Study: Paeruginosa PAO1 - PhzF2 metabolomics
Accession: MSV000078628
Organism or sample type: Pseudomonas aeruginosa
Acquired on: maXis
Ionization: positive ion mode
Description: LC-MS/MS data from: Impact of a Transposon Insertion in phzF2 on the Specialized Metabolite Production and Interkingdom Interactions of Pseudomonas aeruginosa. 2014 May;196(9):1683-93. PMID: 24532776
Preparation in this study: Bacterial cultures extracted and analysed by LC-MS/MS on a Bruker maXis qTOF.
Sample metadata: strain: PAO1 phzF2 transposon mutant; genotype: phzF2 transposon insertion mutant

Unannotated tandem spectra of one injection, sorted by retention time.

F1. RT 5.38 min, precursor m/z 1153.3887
picco 145.051 int. 13 | picco 163.061 int. 18 | picco 164.061 int. 7 | picco 289.100 int. 5 | picco 325.115 int. 100 | picco 326.118 int. 17 | picco 327.112 int. 7 | picco 343.124 int. 5 | picco 487.168 int. 47 | picco 488.178 int. 12 |
picco 489.169 int. 4 | picco 505.172 int. 5 | picco 649.219 int. 12 | picco 650.217 int. 4 | picco 811.272 int. 4

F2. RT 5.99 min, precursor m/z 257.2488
picco 105.067 int. 7 | picco 118.067 int. 6 | picco 121.104 int. 6 | picco 128.069 int. 7 | picco 129.053 int. 7 | picco 130.052 int. 100 | picco 131.053 int. 16 | picco 135.062 int. 9 | picco 137.084 int. 9 | picco 140.000 int. 16 |
picco 153.004 int. 7 | picco 153.970 int. 7 | picco 169.991 int. 8 | picco 173.138 int. 8 | picco 179.059 int. 7 | picco 181.090 int. 7 | picco 181.989 int. 6 | picco 195.124 int. 7

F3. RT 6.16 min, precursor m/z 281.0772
picco 130.053 int. 15 | picco 136.056 int. 9 | picco 138.958 int. 8 | picco 140.004 int. 10 | picco 141.006 int. 8 | picco 146.015 int. 10 | picco 149.023 int. 19 | picco 152.033 int. 100 | picco 153.036 int. 17 | picco 154.041 int. 8 |
picco 170.049 int. 12 | picco 175.009 int. 9 | picco 181.997 int. 10 | picco 184.982 int. 10 | picco 186.006 int. 9 | picco 187.017 int. 10 | picco 202.869 int. 8 | picco 239.102 int. 9

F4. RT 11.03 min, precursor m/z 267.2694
picco 92.952 int. 8 | picco 97.986 int. 8 | picco 103.056 int. 9 | picco 109.104 int. 10 | picco 115.962 int. 16 | picco 119.033 int. 6 | picco 120.040 int. 8 | picco 128.969 int. 7 | picco 133.966 int. 7 | picco 134.898 int. 8 |
picco 136.014 int. 9 | picco 136.063 int. 100 | picco 136.946 int. 13 | picco 137.059 int. 15 | picco 168.891 int. 8 | picco 174.906 int. 6 | picco 174.951 int. 7 | picco 180.871 int. 8

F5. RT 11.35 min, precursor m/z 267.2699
picco 107.088 int. 5 | picco 109.052 int. 7 | picco 115.036 int. 8 | picco 115.956 int. 5 | picco 119.033 int. 18 | picco 122.974 int. 5 | picco 132.051 int. 7 | picco 135.959 int. 6 | picco 136.063 int. 100 | picco 137.063 int. 11 |
picco 138.033 int. 5 | picco 156.988 int. 6 | picco 157.066 int. 6 | picco 161.047 int. 7 | picco 178.072 int. 6 | picco 179.027 int. 5 | picco 179.088 int. 7 | picco 179.986 int. 5

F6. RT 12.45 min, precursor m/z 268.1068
picco 97.992 int. 6 | picco 98.979 int. 7 | picco 109.108 int. 6 | picco 115.038 int. 8 | picco 119.037 int. 16 | picco 135.977 int. 6 | picco 136.062 int. 100 | picco 137.063 int. 12 | picco 162.033 int. 7 | picco 172.943 int. 5 |
picco 184.098 int. 9 | picco 187.071 int. 7 | picco 192.048 int. 7 | picco 208.906 int. 5 | picco 211.137 int. 5 | picco 216.888 int. 6 | picco 229.965 int. 7 | picco 260.947 int. 7

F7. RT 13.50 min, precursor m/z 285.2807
picco 97.024 int. 6 | picco 110.034 int. 17 | picco 110.068 int. 10 | picco 111.031 int. 6 | picco 112.054 int. 10 | picco 119.077 int. 6 | picco 122.100 int. 6 | picco 125.072 int. 6 | picco 133.049 int. 6 | picco 135.031 int. 34 |
picco 136.062 int. 10 | picco 148.044 int. 6 | picco 149.104 int. 6 | picco 152.057 int. 100 | picco 153.059 int. 10 | picco 195.121 int. 7 | picco 225.087 int. 6 | picco 266.122 int. 6

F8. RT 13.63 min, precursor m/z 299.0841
picco 97.026 int. 8 | picco 97.108 int. 8 | picco 103.078 int. 8 | picco 119.036 int. 9 | picco 120.081 int. 19 | picco 123.121 int. 12 | picco 125.104 int. 8 | picco 131.080 int. 8 | picco 136.063 int. 100 | picco 138.066 int. 8 |
picco 155.142 int. 8 | picco 173.131 int. 11 | picco 203.110 int. 8 | picco 212.102 int. 13 | picco 227.133 int. 8 | picco 257.250 int. 17 | picco 260.020 int. 8 | picco 279.229 int. 8

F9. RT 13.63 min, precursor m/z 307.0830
picco 97.029 int. 16 | picco 110.036 int. 14 | picco 120.087 int. 6 | picco 129.101 int. 8 | picco 135.030 int. 19 | picco 136.034 int. 8 | picco 136.062 int. 62 | picco 137.063 int. 13 | picco 152.058 int. 100 | picco 153.062 int. 10 |
picco 190.162 int. 7 | picco 199.040 int. 7 | picco 224.142 int. 7 | picco 229.128 int. 11 | picco 264.133 int. 6 | picco 288.074 int. 6 | picco 305.118 int. 6 | picco 305.180 int. 6

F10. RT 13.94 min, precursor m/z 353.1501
picco 102.094 int. 9 | picco 120.081 int. 46 | picco 121.083 int. 7 | picco 124.055 int. 8 | picco 126.056 int. 7 | picco 130.094 int. 7 | picco 131.048 int. 10 | picco 143.118 int. 7 | picco 144.104 int. 11 | picco 166.087 int. 14 |
picco 167.095 int. 12 | picco 174.063 int. 7 | picco 188.070 int. 100 | picco 189.071 int. 17 | picco 189.124 int. 7 | picco 190.107 int. 10 | picco 232.034 int. 7 | picco 243.178 int. 7

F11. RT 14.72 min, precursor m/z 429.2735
picco 101.075 int. 9 | picco 129.139 int. 9 | picco 131.127 int. 9 | picco 142.126 int. 9 | picco 146.061 int. 9 | picco 149.047 int. 9 | picco 153.114 int. 10 | picco 165.062 int. 9 | picco 196.140 int. 9 | picco 197.029 int. 9 |
picco 199.180 int. 20 | picco 203.103 int. 100 | picco 204.114 int. 13 | picco 213.121 int. 10 | picco 215.136 int. 15 | picco 229.147 int. 9 | picco 234.066 int. 9 | picco 294.092 int. 10

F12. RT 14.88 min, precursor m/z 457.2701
picco 97.053 int. 9 | picco 112.085 int. 9 | picco 129.101 int. 23 | picco 137.086 int. 9 | picco 157.136 int. 10 | picco 168.066 int. 12 | picco 173.101 int. 9 | picco 185.162 int. 15 | picco 186.167 int. 11 | picco 192.068 int. 10 |
picco 213.161 int. 9 | picco 214.161 int. 10 | picco 221.137 int. 9 | picco 245.115 int. 100 | picco 246.071 int. 9 | picco 246.121 int. 38 | picco 358.202 int. 13 | picco 379.133 int. 10

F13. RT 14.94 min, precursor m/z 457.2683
picco 129.103 int. 9 | picco 131.117 int. 9 | picco 138.064 int. 9 | picco 157.096 int. 11 | picco 175.146 int. 8 | picco 185.168 int. 21 | picco 187.107 int. 16 | picco 206.074 int. 9 | picco 213.173 int. 9 | picco 215.134 int. 15 |
picco 221.096 int. 9 | picco 227.104 int. 13 | picco 245.115 int. 100 | picco 257.086 int. 10 | picco 283.111 int. 9 | picco 293.188 int. 12 | picco 299.173 int. 9 | picco 334.213 int. 9

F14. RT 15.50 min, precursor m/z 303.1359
picco 91.058 int. 10 | picco 104.048 int. 10 | picco 110.068 int. 10 | picco 120.086 int. 10 | picco 121.023 int. 10 | picco 130.065 int. 19 | picco 132.062 int. 10 | picco 132.082 int. 15 | picco 159.099 int. 20 | picco 193.077 int. 10 |
picco 195.092 int. 100 | picco 196.092 int. 17 | picco 205.081 int. 10 | picco 207.089 int. 14 | picco 239.993 int. 9 | picco 244.103 int. 9 | picco 255.104 int. 12 | picco 286.139 int. 9

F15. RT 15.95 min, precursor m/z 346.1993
picco 129.100 int. 21 | picco 130.065 int. 11 | picco 139.059 int. 11 | picco 143.121 int. 9 | picco 164.977 int. 9 | picco 166.088 int. 14 | picco 169.077 int. 100 | picco 169.115 int. 10 | picco 170.084 int. 23 | picco 171.120 int. 11 |
picco 189.042 int. 16 | picco 201.125 int. 14 | picco 209.123 int. 9 | picco 229.101 int. 10 | picco 248.095 int. 9 | picco 248.138 int. 16 | picco 313.115 int. 19 | picco 314.122 int. 11

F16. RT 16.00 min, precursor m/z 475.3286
picco 129.103 int. 7 | picco 147.116 int. 5 | picco 157.103 int. 6 | picco 159.079 int. 5 | picco 183.120 int. 7 | picco 187.071 int. 12 | picco 190.060 int. 5 | picco 198.083 int. 5 | picco 217.129 int. 6 | picco 231.093 int. 5 |
picco 236.134 int. 5 | picco 249.158 int. 100 | picco 250.160 int. 24 | picco 252.163 int. 7 | picco 267.057 int. 5 | picco 305.097 int. 5 | picco 323.223 int. 5 | picco 363.149 int. 5

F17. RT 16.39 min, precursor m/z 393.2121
picco 115.092 int. 7 | picco 119.055 int. 7 | picco 120.066 int. 7 | picco 121.067 int. 7 | picco 123.049 int. 9 | picco 137.103 int. 8 | picco 149.027 int. 7 | picco 151.046 int. 8 | picco 166.099 int. 10 | picco 181.099 int. 7 |
picco 189.072 int. 7 | picco 197.127 int. 13 | picco 216.091 int. 9 | picco 225.173 int. 11 | picco 226.120 int. 8 | picco 260.145 int. 7 | picco 263.073 int. 9 | picco 393.213 int. 100

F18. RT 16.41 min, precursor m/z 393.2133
picco 112.090 int. 8 | picco 172.103 int. 10 | picco 173.122 int. 9 | picco 183.123 int. 9 | picco 184.066 int. 10 | picco 184.115 int. 8 | picco 196.078 int. 8 | picco 201.091 int. 8 | picco 202.074 int. 11 | picco 203.093 int. 9 |
picco 221.072 int. 10 | picco 240.073 int. 11 | picco 255.110 int. 10 | picco 327.159 int. 8 | picco 332.183 int. 10 | picco 347.181 int. 9 | picco 367.103 int. 10 | picco 393.212 int. 100

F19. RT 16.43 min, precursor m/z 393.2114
picco 101.073 int. 9 | picco 120.079 int. 9 | picco 129.109 int. 9 | picco 132.083 int. 9 | picco 136.082 int. 15 | picco 143.014 int. 11 | picco 149.025 int. 9 | picco 159.115 int. 9 | picco 170.046 int. 17 | picco 190.080 int. 9 |
picco 195.082 int. 9 | picco 199.099 int. 9 | picco 202.097 int. 9 | picco 243.051 int. 9 | picco 251.005 int. 25 | picco 287.096 int. 9 | picco 353.109 int. 9 | picco 393.211 int. 100

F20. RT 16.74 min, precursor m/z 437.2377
picco 112.113 int. 10 | picco 129.003 int. 10 | picco 139.057 int. 11 | picco 141.093 int. 11 | picco 152.109 int. 15 | picco 166.080 int. 9 | picco 183.148 int. 21 | picco 197.124 int. 10 | picco 211.151 int. 11 | picco 229.157 int. 15 |
picco 244.111 int. 11 | picco 259.110 int. 9 | picco 306.060 int. 10 | picco 315.098 int. 12 | picco 315.158 int. 9 | picco 326.208 int. 14 | picco 370.128 int. 9 | picco 437.240 int. 100

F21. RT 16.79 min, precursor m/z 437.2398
picco 111.999 int. 9 | picco 120.070 int. 9 | picco 126.060 int. 10 | picco 136.084 int. 10 | picco 165.067 int. 10 | picco 168.115 int. 10 | picco 183.146 int. 17 | picco 184.072 int. 10 | picco 215.082 int. 10 | picco 218.072 int. 10 |
picco 222.106 int. 10 | picco 224.103 int. 11 | picco 225.108 int. 10 | picco 233.054 int. 12 | picco 243.202 int. 10 | picco 299.098 int. 10 | picco 328.189 int. 13 | picco 437.241 int. 100

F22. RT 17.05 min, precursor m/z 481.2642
picco 110.077 int. 8 | picco 114.098 int. 8 | picco 120.084 int. 12 | picco 129.108 int. 8 | picco 130.067 int. 9 | picco 141.108 int. 9 | picco 156.080 int. 8 | picco 158.080 int. 9 | picco 161.055 int. 8 | picco 171.084 int. 10 |
picco 213.125 int. 8 | picco 242.127 int. 8 | picco 249.127 int. 8 | picco 259.124 int. 8 | picco 327.119 int. 10 | picco 350.199 int. 8 | picco 426.136 int. 8 | picco 481.267 int. 100

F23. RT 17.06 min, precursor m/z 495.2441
picco 110.079 int. 9 | picco 120.079 int. 16 | picco 143.119 int. 10 | picco 146.059 int. 10 | picco 173.098 int. 10 | picco 184.080 int. 10 | picco 185.099 int. 9 | picco 213.162 int. 9 | picco 223.133 int. 9 | picco 243.134 int. 10 |
picco 259.117 int. 100 | picco 260.117 int. 24 | picco 261.131 int. 9 | picco 266.070 int. 10 | picco 274.050 int. 10 | picco 282.165 int. 10 | picco 305.138 int. 10 | picco 397.068 int. 9

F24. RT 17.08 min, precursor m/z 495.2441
picco 128.105 int. 10 | picco 171.151 int. 8 | picco 185.066 int. 10 | picco 201.074 int. 8 | picco 227.106 int. 7 | picco 228.096 int. 8 | picco 249.161 int. 8 | picco 259.117 int. 100 | picco 260.126 int. 21 | picco 261.092 int. 8 |
picco 262.054 int. 9 | picco 269.142 int. 8 | picco 326.062 int. 8 | picco 375.225 int. 8 | picco 415.225 int. 7 | picco 421.189 int. 8 | picco 422.162 int. 8 | picco 429.271 int. 10

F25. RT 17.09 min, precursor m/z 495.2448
picco 129.103 int. 11 | picco 154.050 int. 5 | picco 158.047 int. 5 | picco 187.137 int. 4 | picco 201.130 int. 5 | picco 234.044 int. 5 | picco 247.021 int. 6 | picco 255.157 int. 4 | picco 259.115 int. 100 | picco 260.120 int. 17 |
picco 262.118 int. 7 | picco 267.041 int. 4 | picco 269.168 int. 5 | picco 314.096 int. 5 | picco 322.208 int. 4 | picco 357.082 int. 4 | picco 372.175 int. 4 | picco 388.457 int. 5

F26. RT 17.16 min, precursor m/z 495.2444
picco 110.077 int. 7 | picco 128.112 int. 6 | picco 129.102 int. 6 | picco 143.047 int. 5 | picco 159.095 int. 6 | picco 163.061 int. 6 | picco 183.148 int. 8 | picco 199.072 int. 6 | picco 202.125 int. 6 | picco 215.143 int. 6 |
picco 259.116 int. 100 | picco 260.119 int. 20 | picco 263.128 int. 6 | picco 312.185 int. 5 | picco 330.192 int. 6 | picco 355.209 int. 6 | picco 454.225 int. 6 | picco 495.238 int. 13

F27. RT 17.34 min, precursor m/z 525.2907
picco 70.956 int. 9 | picco 101.073 int. 10 | picco 111.031 int. 10 | picco 145.106 int. 9 | picco 188.132 int. 12 | picco 201.139 int. 10 | picco 227.064 int. 13 | picco 268.085 int. 10 | picco 272.045 int. 10 | picco 291.141 int. 9 |
picco 300.203 int. 12 | picco 301.162 int. 10 | picco 314.117 int. 10 | picco 339.214 int. 11 | picco 341.306 int. 11 | picco 351.223 int. 10 | picco 384.203 int. 10 | picco 525.289 int. 100

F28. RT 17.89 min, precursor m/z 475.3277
picco 110.073 int. 10 | picco 120.077 int. 10 | picco 129.098 int. 8 | picco 138.059 int. 8 | picco 194.047 int. 7 | picco 194.122 int. 7 | picco 196.117 int. 7 | picco 227.154 int. 8 | picco 243.128 int. 9 | picco 263.139 int. 12 |
picco 269.184 int. 8 | picco 281.183 int. 13 | picco 294.112 int. 7 | picco 336.216 int. 8 | picco 341.155 int. 7 | picco 360.200 int. 12 | picco 470.318 int. 8 | picco 475.329 int. 100

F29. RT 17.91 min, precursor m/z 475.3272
picco 105.031 int. 7 | picco 116.106 int. 7 | picco 157.099 int. 10 | picco 158.052 int. 8 | picco 167.041 int. 8 | picco 167.079 int. 7 | picco 197.091 int. 7 | picco 200.065 int. 8 | picco 207.069 int. 8 | picco 221.129 int. 9 |
picco 223.061 int. 17 | picco 227.190 int. 9 | picco 263.142 int. 15 | picco 265.120 int. 9 | picco 325.197 int. 8 | picco 415.242 int. 7 | picco 443.111 int. 7 | picco 475.332 int. 100

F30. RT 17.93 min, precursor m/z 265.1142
picco 130.064 int. 13 | picco 132.080 int. 9 | picco 138.991 int. 10 | picco 158.060 int. 10 | picco 165.061 int. 9 | picco 167.063 int. 36 | picco 178.073 int. 9 | picco 185.068 int. 21 | picco 186.066 int. 9 | picco 193.079 int. 12 |
picco 206.085 int. 100 | picco 207.092 int. 28 | picco 208.027 int. 9 | picco 219.091 int. 38 | picco 220.102 int. 15 | picco 235.089 int. 9 | picco 247.088 int. 40 | picco 248.088 int. 15

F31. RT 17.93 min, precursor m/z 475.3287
picco 112.064 int. 5 | picco 116.063 int. 4 | picco 176.071 int. 5 | picco 182.088 int. 5 | picco 197.107 int. 5 | picco 203.096 int. 5 | picco 212.041 int. 5 | picco 247.124 int. 4 | picco 254.195 int. 5 | picco 258.121 int. 4 |
picco 263.148 int. 7 | picco 265.136 int. 5 | picco 274.116 int. 7 | picco 309.127 int. 5 | picco 330.083 int. 6 | picco 331.125 int. 5 | picco 384.246 int. 5 | picco 475.327 int. 100

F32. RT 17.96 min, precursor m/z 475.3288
picco 110.077 int. 4 | picco 132.106 int. 4 | picco 172.108 int. 4 | picco 186.175 int. 4 | picco 201.124 int. 5 | picco 209.077 int. 5 | picco 223.074 int. 5 | picco 263.139 int. 11 | picco 281.090 int. 4 | picco 317.135 int. 5 |
picco 318.150 int. 4 | picco 329.252 int. 4 | picco 359.972 int. 5 | picco 361.148 int. 5 | picco 430.715 int. 4 | picco 460.029 int. 4 | picco 467.255 int. 4 | picco 475.328 int. 100

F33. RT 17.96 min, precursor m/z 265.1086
picco 110.077 int. 8 | picco 137.074 int. 8 | picco 164.959 int. 8 | picco 167.063 int. 21 | picco 179.080 int. 8 | picco 182.096 int. 9 | picco 185.069 int. 11 | picco 194.088 int. 9 | picco 195.060 int. 8 | picco 205.075 int. 9 |
picco 206.084 int. 100 | picco 207.088 int. 40 | picco 219.092 int. 22 | picco 220.094 int. 13 | picco 237.111 int. 8 | picco 246.084 int. 11 | picco 247.084 int. 36 | picco 248.095 int. 24

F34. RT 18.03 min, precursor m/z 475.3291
picco 100.041 int. 4 | picco 129.100 int. 3 | picco 133.045 int. 4 | picco 134.056 int. 3 | picco 160.095 int. 3 | picco 187.162 int. 5 | picco 188.072 int. 8 | picco 191.071 int. 3 | picco 196.109 int. 3 | picco 198.031 int. 4 |
picco 207.071 int. 5 | picco 209.036 int. 4 | picco 223.064 int. 5 | picco 223.145 int. 4 | picco 260.119 int. 4 | picco 263.136 int. 7 | picco 440.130 int. 3 | picco 475.327 int. 100

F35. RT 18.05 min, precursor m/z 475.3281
picco 111.096 int. 3 | picco 119.063 int. 3 | picco 120.082 int. 4 | picco 128.125 int. 4 | picco 151.049 int. 3 | picco 184.139 int. 3 | picco 200.138 int. 3 | picco 210.162 int. 3 | picco 211.135 int. 3 | picco 215.140 int. 4 |
picco 229.116 int. 6 | picco 261.935 int. 3 | picco 271.104 int. 3 | picco 302.136 int. 4 | picco 314.053 int. 3 | picco 336.114 int. 3 | picco 417.044 int. 3 | picco 475.329 int. 100

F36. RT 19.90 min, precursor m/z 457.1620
picco 121.014 int. 10 | picco 169.059 int. 11 | picco 173.077 int. 15 | picco 195.963 int. 10 | picco 213.163 int. 15 | picco 226.150 int. 11 | picco 299.017 int. 11 | picco 300.112 int. 11 | picco 301.140 int. 11 | picco 315.157 int. 12 |
picco 316.172 int. 10 | picco 339.131 int. 14 | picco 348.060 int. 12 | picco 359.122 int. 16 | picco 383.120 int. 21 | picco 384.139 int. 12 | picco 440.171 int. 17 | picco 457.159 int. 100

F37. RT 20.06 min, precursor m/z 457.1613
picco 70.890 int. 6 | picco 147.072 int. 6 | picco 162.092 int. 7 | picco 183.122 int. 8 | picco 189.090 int. 7 | picco 197.074 int. 9 | picco 243.140 int. 7 | picco 282.131 int. 7 | picco 283.118 int. 7 | picco 303.188 int. 6 |
picco 333.148 int. 7 | picco 342.056 int. 7 | picco 347.126 int. 7 | picco 365.101 int. 9 | picco 365.129 int. 11 | picco 383.123 int. 10 | picco 455.194 int. 7 | picco 457.158 int. 100

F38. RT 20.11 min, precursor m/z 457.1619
picco 106.976 int. 6 | picco 127.038 int. 6 | picco 142.021 int. 8 | picco 158.964 int. 6 | picco 162.094 int. 8 | picco 203.053 int. 7 | picco 204.118 int. 7 | picco 213.096 int. 8 | picco 227.099 int. 6 | picco 239.244 int. 6 |
picco 246.083 int. 7 | picco 277.104 int. 6 | picco 287.156 int. 7 | picco 302.146 int. 8 | picco 339.130 int. 9 | picco 365.114 int. 22 | picco 383.126 int. 15 | picco 457.161 int. 100

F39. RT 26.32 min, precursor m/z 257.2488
picco 116.054 int. 8 | picco 120.049 int. 27 | picco 130.068 int. 16 | picco 132.073 int. 7 | picco 144.043 int. 15 | picco 158.060 int. 20 | picco 159.069 int. 100 | picco 160.079 int. 9 | picco 162.055 int. 24 | picco 172.079 int. 30 |
picco 175.063 int. 22 | picco 184.079 int. 14 | picco 184.112 int. 8 | picco 185.944 int. 8 | picco 186.089 int. 58 | picco 200.118 int. 10 | picco 214.120 int. 8 | picco 229.034 int. 9

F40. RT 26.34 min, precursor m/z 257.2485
picco 116.048 int. 8 | picco 120.044 int. 7 | picco 130.069 int. 7 | picco 133.104 int. 6 | picco 144.044 int. 28 | picco 151.932 int. 5 | picco 158.059 int. 29 | picco 159.067 int. 100 | picco 160.046 int. 6 | picco 160.073 int. 5 |
picco 162.055 int. 19 | picco 172.074 int. 23 | picco 173.085 int. 10 | picco 175.069 int. 7 | picco 176.074 int. 5 | picco 186.091 int. 40 | picco 200.112 int. 8 | picco 214.127 int. 15

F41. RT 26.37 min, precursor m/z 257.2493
picco 130.067 int. 4 | picco 158.061 int. 8 | picco 159.068 int. 100 | picco 162.058 int. 14 | picco 172.076 int. 20 | picco 173.083 int. 5 | picco 175.063 int. 7 | picco 176.070 int. 6 | picco 186.091 int. 41 | picco 200.107 int. 14 |
picco 214.125 int. 6

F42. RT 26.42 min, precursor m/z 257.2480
picco 130.065 int. 5 | picco 144.043 int. 11 | picco 158.061 int. 9 | picco 159.068 int. 100 | picco 162.055 int. 24 | picco 172.078 int. 33 | picco 173.088 int. 4 | picco 175.064 int. 16 | picco 186.091 int. 43 | picco 200.109 int. 8 |
picco 214.124 int. 5

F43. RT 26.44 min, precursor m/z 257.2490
picco 120.045 int. 4 | picco 144.045 int. 10 | picco 158.060 int. 15 | picco 159.068 int. 100 | picco 162.055 int. 26 | picco 172.076 int. 33 | picco 173.083 int. 4 | picco 175.063 int. 4 | picco 176.072 int. 4 | picco 186.092 int. 31 |
picco 200.106 int. 4

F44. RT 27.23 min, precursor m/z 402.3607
picco 95.088 int. 10 | picco 102.089 int. 8 | picco 111.085 int. 7 | picco 131.053 int. 6 | picco 133.056 int. 5 | picco 199.056 int. 5 | picco 214.117 int. 6 | picco 233.965 int. 10 | picco 234.891 int. 8 | picco 241.084 int. 6 |
picco 253.054 int. 6 | picco 283.264 int. 100 | picco 284.262 int. 21 | picco 285.274 int. 6 | picco 321.183 int. 7 | picco 325.132 int. 6 | picco 328.148 int. 5 | picco 341.342 int. 8

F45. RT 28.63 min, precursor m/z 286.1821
picco 144.052 int. 11 | picco 146.060 int. 18 | picco 156.078 int. 11 | picco 158.059 int. 27 | picco 159.067 int. 37 | picco 160.076 int. 13 | picco 172.076 int. 27 | picco 175.064 int. 13 | picco 183.069 int. 23 | picco 184.075 int. 75 |
picco 185.081 int. 24 | picco 186.052 int. 25 | picco 186.093 int. 21 | picco 198.091 int. 100 | picco 199.097 int. 39 | picco 202.093 int. 13 | picco 212.105 int. 34 | picco 226.125 int. 26

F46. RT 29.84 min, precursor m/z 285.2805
picco 144.043 int. 16 | picco 158.064 int. 8 | picco 159.068 int. 100 | picco 162.055 int. 21 | picco 172.076 int. 17 | picco 175.065 int. 5 | picco 186.091 int. 20 | picco 200.108 int. 10 | picco 270.181 int. 5

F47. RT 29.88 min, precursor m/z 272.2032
picco 159.068 int. 54 | picco 160.072 int. 5 | picco 168.081 int. 3 | picco 172.075 int. 32 | picco 173.083 int. 8 | picco 184.075 int. 18 | picco 185.084 int. 11 | picco 186.091 int. 4 | picco 270.186 int. 6 | picco 272.201 int. 100

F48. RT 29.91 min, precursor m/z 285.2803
picco 107.081 int. 4 | picco 120.045 int. 9 | picco 130.062 int. 7 | picco 144.044 int. 14 | picco 153.129 int. 4 | picco 158.056 int. 10 | picco 159.068 int. 100 | picco 162.057 int. 28 | picco 172.075 int. 35 | picco 175.064 int. 7 |
picco 186.090 int. 26 | picco 214.123 int. 8 | picco 228.127 int. 6 | picco 242.149 int. 4 | picco 270.180 int. 5

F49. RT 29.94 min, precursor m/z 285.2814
picco 106.071 int. 10 | picco 113.008 int. 9 | picco 133.097 int. 8 | picco 144.043 int. 25 | picco 158.058 int. 8 | picco 159.069 int. 100 | picco 162.055 int. 24 | picco 165.125 int. 9 | picco 172.078 int. 34 | picco 173.083 int. 10 |
picco 175.061 int. 8 | picco 182.093 int. 10 | picco 184.074 int. 9 | picco 186.091 int. 34 | picco 190.087 int. 8 | picco 214.117 int. 8 | picco 242.157 int. 15 | picco 245.095 int. 8

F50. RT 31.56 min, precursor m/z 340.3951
picco 99.082 int. 6 | picco 102.091 int. 6 | picco 140.145 int. 5 | picco 157.031 int. 6 | picco 211.091 int. 7 | picco 226.057 int. 11 | picco 240.249 int. 7 | picco 256.260 int. 18 | picco 257.089 int. 4 | picco 257.265 int. 5 |
picco 259.196 int. 8 | picco 285.062 int. 7 | picco 302.046 int. 6 | picco 322.225 int. 6 | picco 332.977 int. 7 | picco 340.394 int. 100

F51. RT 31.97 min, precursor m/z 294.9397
picco 103.075 int. 38 | picco 115.969 int. 36 | picco 117.962 int. 47 | picco 121.027 int. 24 | picco 151.110 int. 30 | picco 158.965 int. 100 | picco 159.069 int. 29 | picco 159.127 int. 30 | picco 172.076 int. 62 | picco 192.090 int. 26 |
picco 211.945 int. 35 | picco 216.939 int. 26 | picco 248.903 int. 31 | picco 257.236 int. 24 | picco 262.154 int. 30 | picco 280.246 int. 30 | picco 293.170 int. 28 | picco 293.208 int. 27

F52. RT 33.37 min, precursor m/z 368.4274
picco 186.889 int. 1 | picco 191.016 int. 1 | picco 191.918 int. 1 | picco 226.222 int. 1 | picco 231.237 int. 1 | picco 256.212 int. 1 | picco 273.079 int. 1 | picco 284.298 int. 1 | picco 285.771 int. 1 | picco 286.269 int. 1 |
picco 305.909 int. 1 | picco 325.361 int. 1 | picco 341.651 int. 1 | picco 352.398 int. 1 | picco 353.385 int. 1 | picco 365.746 int. 1 | picco 365.921 int. 1 | picco 368.427 int. 100

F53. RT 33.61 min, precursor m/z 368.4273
picco 157.101 int. 7 | picco 158.974 int. 4 | picco 268.261 int. 5 | picco 284.294 int. 18 | picco 285.301 int. 5 | picco 286.290 int. 7 | picco 293.120 int. 4 | picco 308.340 int. 7 | picco 310.310 int. 7 | picco 312.283 int. 6 |
picco 325.100 int. 5 | picco 329.194 int. 4 | picco 365.218 int. 5 | picco 366.367 int. 5 | picco 366.745 int. 5 | picco 368.425 int. 100

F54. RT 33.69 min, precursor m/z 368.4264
picco 101.060 int. 9 | picco 205.054 int. 7 | picco 222.993 int. 9 | picco 223.917 int. 8 | picco 248.853 int. 7 | picco 268.248 int. 8 | picco 273.990 int. 8 | picco 284.290 int. 7 | picco 352.320 int. 8 | picco 366.736 int. 9 |
picco 368.428 int. 100

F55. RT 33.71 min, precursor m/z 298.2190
picco 119.953 int. 8 | picco 129.093 int. 9 | picco 147.116 int. 8 | picco 159.066 int. 15 | picco 160.073 int. 12 | picco 161.070 int. 11 | picco 168.086 int. 9 | picco 169.086 int. 9 | picco 172.075 int. 34 | picco 173.086 int. 15 |
picco 184.075 int. 55 | picco 184.136 int. 10 | picco 185.082 int. 61 | picco 186.094 int. 20 | picco 186.188 int. 10 | picco 199.089 int. 8 | picco 245.104 int. 11 | picco 298.217 int. 100

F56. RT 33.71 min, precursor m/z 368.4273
picco 121.029 int. 10 | picco 128.042 int. 6 | picco 154.095 int. 6 | picco 158.107 int. 5 | picco 170.067 int. 7 | picco 197.898 int. 8 | picco 245.104 int. 6 | picco 283.251 int. 5 | picco 294.279 int. 5 | picco 311.959 int. 6 |
picco 324.343 int. 6 | picco 348.265 int. 5 | picco 350.384 int. 8 | picco 356.984 int. 8 | picco 368.425 int. 100

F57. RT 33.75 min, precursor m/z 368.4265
picco 111.049 int. 10 | picco 118.030 int. 6 | picco 123.044 int. 9 | picco 131.081 int. 9 | picco 143.002 int. 6 | picco 157.013 int. 6 | picco 161.093 int. 6 | picco 171.943 int. 7 | picco 185.012 int. 8 | picco 210.089 int. 6 |
picco 227.099 int. 7 | picco 264.112 int. 7 | picco 284.290 int. 9 | picco 285.301 int. 7 | picco 288.049 int. 9 | picco 310.229 int. 7 | picco 322.314 int. 10 | picco 368.427 int. 100

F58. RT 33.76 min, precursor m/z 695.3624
picco 149.019 int. 5 | picco 233.114 int. 5 | picco 251.058 int. 7 | picco 256.245 int. 4 | picco 333.137 int. 5 | picco 525.231 int. 100 | picco 526.235 int. 27 | picco 527.227 int. 5 | picco 534.801 int. 5 | picco 695.362 int. 33

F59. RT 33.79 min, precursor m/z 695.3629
picco 168.065 int. 4 | picco 179.013 int. 4 | picco 247.133 int. 4 | picco 251.057 int. 4 | picco 508.415 int. 4 | picco 525.232 int. 100 | picco 526.230 int. 28 | picco 527.223 int. 7 | picco 695.362 int. 42

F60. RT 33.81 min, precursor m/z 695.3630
picco 158.964 int. 5 | picco 226.943 int. 4 | picco 247.249 int. 4 | picco 251.054 int. 7 | picco 269.040 int. 5 | picco 365.260 int. 5 | picco 507.399 int. 4 | picco 508.445 int. 5 | picco 524.201 int. 4 | picco 524.299 int. 4 |
picco 525.232 int. 100 | picco 525.917 int. 9 | picco 526.232 int. 43 | picco 527.239 int. 10 | picco 543.237 int. 7 | picco 549.321 int. 5 | picco 695.359 int. 44

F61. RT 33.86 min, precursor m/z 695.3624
picco 251.052 int. 4 | picco 525.231 int. 100 | picco 526.227 int. 19 | picco 527.234 int. 9 | picco 695.362 int. 37

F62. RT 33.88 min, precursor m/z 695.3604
picco 193.083 int. 4 | picco 251.044 int. 6 | picco 306.223 int. 4 | picco 333.140 int. 4 | picco 508.404 int. 4 | picco 525.231 int. 100 | picco 526.232 int. 37 | picco 527.245 int. 7 | picco 543.237 int. 4 | picco 695.358 int. 40

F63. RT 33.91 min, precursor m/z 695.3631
picco 120.970 int. 4 | picco 138.056 int. 6 | picco 177.012 int. 5 | picco 215.100 int. 5 | picco 234.117 int. 5 | picco 241.013 int. 4 | picco 267.284 int. 4 | picco 297.959 int. 5 | picco 370.112 int. 6 | picco 439.341 int. 8 |
picco 507.401 int. 7 | picco 525.230 int. 100 | picco 526.230 int. 40 | picco 527.235 int. 8 | picco 528.228 int. 5 | picco 539.088 int. 5 | picco 543.238 int. 6 | picco 695.361 int. 43

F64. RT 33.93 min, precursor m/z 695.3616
picco 97.100 int. 6 | picco 111.044 int. 6 | picco 158.964 int. 7 | picco 175.098 int. 6 | picco 184.063 int. 7 | picco 201.074 int. 6 | picco 233.108 int. 6 | picco 311.225 int. 6 | picco 325.107 int. 6 | picco 385.228 int. 6 |
picco 413.277 int. 6 | picco 464.216 int. 6 | picco 479.256 int. 6 | picco 513.406 int. 7 | picco 525.232 int. 100 | picco 526.073 int. 8 | picco 526.235 int. 50 | picco 695.370 int. 31

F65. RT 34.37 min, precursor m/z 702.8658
picco 86.964 int. 10 | picco 158.964 int. 49 | picco 184.071 int. 8 | picco 207.141 int. 9 | picco 208.001 int. 8 | picco 226.953 int. 100 | picco 293.225 int. 11 | picco 294.942 int. 22 | picco 295.933 int. 11 | picco 309.025 int. 8 |
picco 317.043 int. 9 | picco 362.924 int. 10 | picco 368.190 int. 8 | picco 430.901 int. 8 | picco 439.362 int. 9 | picco 517.964 int. 8 | picco 615.369 int. 10 | picco 617.285 int. 8

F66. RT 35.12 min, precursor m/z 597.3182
picco 133.086 int. 7 | picco 150.143 int. 5 | picco 164.984 int. 5 | picco 165.089 int. 7 | picco 174.935 int. 7 | picco 194.998 int. 5 | picco 254.871 int. 7 | picco 329.193 int. 9 | picco 341.300 int. 6 | picco 345.253 int. 5 |
picco 413.168 int. 6 | picco 483.254 int. 5 | picco 510.232 int. 5 | picco 587.531 int. 4 | picco 594.345 int. 5 | picco 595.374 int. 7 | picco 595.743 int. 4 | picco 597.317 int. 100

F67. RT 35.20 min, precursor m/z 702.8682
picco 158.965 int. 37 | picco 184.071 int. 11 | picco 207.997 int. 13 | picco 226.953 int. 100 | picco 228.956 int. 8 | picco 293.903 int. 9 | picco 294.940 int. 43 | picco 311.246 int. 8 | picco 316.119 int. 9 | picco 362.922 int. 16 |
picco 365.140 int. 8 | picco 430.080 int. 8 | picco 430.919 int. 14 | picco 439.356 int. 10 | picco 449.233 int. 8 | picco 521.427 int. 10 | picco 615.374 int. 8 | picco 700.426 int. 11

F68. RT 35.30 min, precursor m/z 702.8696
picco 66.016 int. 14 | picco 158.963 int. 45 | picco 168.003 int. 10 | picco 226.952 int. 100 | picco 228.958 int. 10 | picco 277.204 int. 12 | picco 294.934 int. 25 | picco 309.284 int. 13 | picco 337.128 int. 14 | picco 362.934 int. 34 |
picco 365.134 int. 16 | picco 366.139 int. 10 | picco 382.975 int. 10 | picco 421.275 int. 12 | picco 513.369 int. 10 | picco 521.431 int. 13 | picco 592.252 int. 10 | picco 699.391 int. 16

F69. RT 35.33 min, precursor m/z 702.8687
picco 147.060 int. 11 | picco 158.967 int. 50 | picco 184.074 int. 14 | picco 206.018 int. 14 | picco 226.045 int. 11 | picco 226.952 int. 100 | picco 262.928 int. 12 | picco 294.940 int. 67 | picco 339.188 int. 15 | picco 362.932 int. 47 |
picco 365.139 int. 12 | picco 366.124 int. 13 | picco 430.897 int. 12 | picco 430.938 int. 25 | picco 518.380 int. 13 | picco 521.419 int. 26 | picco 529.240 int. 21 | picco 686.363 int. 17

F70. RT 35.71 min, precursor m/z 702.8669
picco 120.968 int. 8 | picco 158.965 int. 50 | picco 214.169 int. 8 | picco 225.074 int. 7 | picco 226.952 int. 100 | picco 227.198 int. 8 | picco 227.949 int. 12 | picco 228.950 int. 7 | picco 273.214 int. 9 | picco 294.936 int. 28 |
picco 362.927 int. 17 | picco 371.097 int. 7 | picco 423.016 int. 7 | picco 505.355 int. 11 | picco 521.415 int. 12 | picco 522.283 int. 7 | picco 637.260 int. 7 | picco 700.560 int. 8

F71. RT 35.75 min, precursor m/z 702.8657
picco 123.111 int. 9 | picco 158.939 int. 7 | picco 158.966 int. 30 | picco 161.131 int. 7 | picco 226.951 int. 100 | picco 227.953 int. 18 | picco 255.170 int. 9 | picco 268.992 int. 8 | picco 294.938 int. 33 | picco 296.947 int. 8 |
picco 362.923 int. 13 | picco 365.279 int. 9 | picco 388.288 int. 8 | picco 430.912 int. 10 | picco 432.912 int. 8 | picco 440.360 int. 8 | picco 498.887 int. 15 | picco 521.431 int. 19

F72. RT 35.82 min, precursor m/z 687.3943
picco 144.988 int. 8 | picco 187.061 int. 8 | picco 208.001 int. 13 | picco 226.956 int. 8 | picco 315.110 int. 13 | picco 316.110 int. 10 | picco 357.193 int. 8 | picco 359.032 int. 8 | picco 392.324 int. 8 | picco 395.275 int. 25 |
picco 396.291 int. 9 | picco 415.204 int. 8 | picco 425.359 int. 8 | picco 444.892 int. 8 | picco 475.019 int. 8 | picco 541.307 int. 13 | picco 542.359 int. 13 | picco 687.392 int. 100

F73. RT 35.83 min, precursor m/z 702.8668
picco 135.121 int. 8 | picco 157.101 int. 7 | picco 158.963 int. 37 | picco 226.952 int. 100 | picco 227.951 int. 6 | picco 235.141 int. 6 | picco 244.127 int. 6 | picco 294.940 int. 20 | picco 309.266 int. 8 | picco 356.064 int. 6 |
picco 362.928 int. 21 | picco 371.108 int. 6 | picco 422.153 int. 6 | picco 430.907 int. 11 | picco 484.137 int. 6 | picco 495.386 int. 8 | picco 521.415 int. 12 | picco 605.484 int. 6

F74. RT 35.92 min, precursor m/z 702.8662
picco 90.974 int. 9 | picco 158.965 int. 34 | picco 208.000 int. 18 | picco 226.953 int. 100 | picco 227.937 int. 9 | picco 227.963 int. 15 | picco 294.940 int. 40 | picco 354.310 int. 10 | picco 355.084 int. 16 | picco 362.929 int. 13 |
picco 430.914 int. 13 | picco 437.804 int. 9 | picco 519.396 int. 10 | picco 521.411 int. 12 | picco 591.454 int. 9 | picco 626.872 int. 9 | picco 699.414 int. 14 | picco 700.363 int. 16
